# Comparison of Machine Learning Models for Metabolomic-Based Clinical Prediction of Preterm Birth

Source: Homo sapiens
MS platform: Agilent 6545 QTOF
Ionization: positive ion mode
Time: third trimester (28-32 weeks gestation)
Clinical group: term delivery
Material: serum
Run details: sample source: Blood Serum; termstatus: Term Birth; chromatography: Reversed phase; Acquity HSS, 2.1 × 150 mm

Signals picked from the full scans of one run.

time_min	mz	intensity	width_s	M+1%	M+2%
1.24	365.140	1.2e3	6	30	-
1.24	259.078	1.2e3	8	-	-
1.24	273.094	1.1e3	7	-	-
1.24	215.089	1.0e3	8	-	-
1.24	124.508	9.5e2	6	-	-
1.24	269.185	9.1e2	4	-	-
1.24	191.021	7.9e2	4	-	-
1.24	314.120	7.6e2	5	-	-
1.24	210.111	7.5e2	4	-	-
1.24	185.042	7.4e2	4	-	-
1.24	303.105	6.3e2	8	-	-
1.24	172.062	5.7e2	7	-	-
1.24	290.120	5.6e2	6	-	-
1.24	117.054	5.1e2	4	-	-
1.24	352.126	4.0e2	4	-	-
1.24	304.102	3.9e2	5	-	-
1.24	267.169	3.8e2	2	-	-
1.24	111.053	3.5e2	2	-	-
1.24	269.111	3.4e2	4	-	-
1.24	272.073	3.3e2	2	-	-
1.24	287.073	3.2e2	4	-	-
1.25	226.068	1.0e3	7	-	-
1.25	250.104	9.7e2	4	-	-
1.25	304.136	5.7e2	5	-	-
1.25	210.074	5.4e2	7	-	-
1.25	174.014	5.3e2	7	-	-
1.25	240.999	4.9e2	6	-	-
1.25	263.043	3.4e2	3	-	-
1.25	316.099	3.3e2	3	-	-
1.25	153.065	1.6e3	8	-	-
1.25	260.079	6.9e2	5	-	-
1.25	232.026	4.2e2	5	-	-
1.25	122.096	4.1e2	5	-	-
1.25	241.069	3.6e2	7	-	-
1.25	194.116	3.5e2	3	-	-
1.25	178.122	3.0e2	4	-	-
1.26	262.096	9.5e2	7	-	-
1.26	176.065	1.5e3	5	-	-
1.26	203.139	1.4e3	12	-	-
1.26	161.030	5.0e2	19	-	-
1.26	471.230	4.6e2	6	-	-
1.26	201.031	3.8e2	4	-	-
1.27	175.048	1.6e3	5	-	-
1.27	203.089	7.7e2	7	-	-
1.27	128.986	6.0e2	8	-	-
1.27	333.045	4.8e2	7	-	-
1.27	195.074	4.1e2	6	-	-
1.28	395.150	5.4e2	7	-	-
1.28	157.047	1.5e3	10	-	-
1.29	259.025	3.4e2	4	-	-
1.29	201.074	1.7e3	9	-	-
1.29	176.030	9.9e2	9	-	-
1.30	418.192	4.5e2	13	-	-
1.30	208.058	4.0e2	3	-	-
1.31	209.060	4.4e2	17	-	-
1.31	171.026	3.3e2	4	-	-
1.31	215.070	4.5e2	3	-	-
1.31	289.020	3.6e2	4	-	-
1.31	238.013	3.1e2	5	-	-
1.32	188.000	6.8e2	23	-	-
1.32	213.073	4.1e2	6	-	-
1.32	249.027	6.1e2	5	-	-
1.32	229.087	4.3e2	3	-	-
1.33	163.048	1.2e3	5	-	-
1.34	259.025	3.3e2	8	-	-
1.35	139.979	3.4e2	10	-	-
1.35	111.968	3.2e2	3	-	-
1.36	167.079	6.5e2	12	-	-
1.36	293.146	4.1e2	5	-	-
1.36	131.930	4.4e2	21	-	-
1.36	235.049	3.6e2	4	-	-
1.36	189.006	3.1e2	3	-	-
1.39	149.018	8.3e2	5	-	-
1.40	269.054	1.2e3	24	-	-
1.40	69.495	4.1e2	40	-	-
1.41	86.060	4.3e2	6	-	-
1.41	115.962	3.3e2	8	-	-
1.41	64.978	3.3e2	7	-	-
1.42	72.937	1.6e3	77	-	-
1.42	98.983	3.6e2	12	-	-
1.43	91.007	3.7e2	3	-	-
1.43	241.067	3.6e2	5	-	-
1.44	244.994	1.6e3	11	-	-
1.44	94.504	8.6e2	18	-	-
1.44	191.972	6.0e2	25	-	-
1.44	337.041	6.0e2	10	-	-
1.44	235.000	6.9e2	10	-	-
1.45	85.498	4.5e2	13	-	-
1.46	163.018	4.0e2	25	-	-
1.46	193.974	7.7e2	10	-	-
1.47	128.071	7.3e2	6	-	-
1.47	112.956	3.9e2	34	-	-
1.49	155.082	1.7e3	5	-	-
1.49	87.925	3.8e2	13	-	-
1.49	140.951	3.6e2	20	-	-
1.49	88.932	1.0e3	70	-	-
1.50	286.043	6.4e2	19	-	-
1.50	161.029	3.7e2	9	-	-
1.51	943.988	4.9e2	132	-	-
1.51	109.076	4.5e2	5	-	-
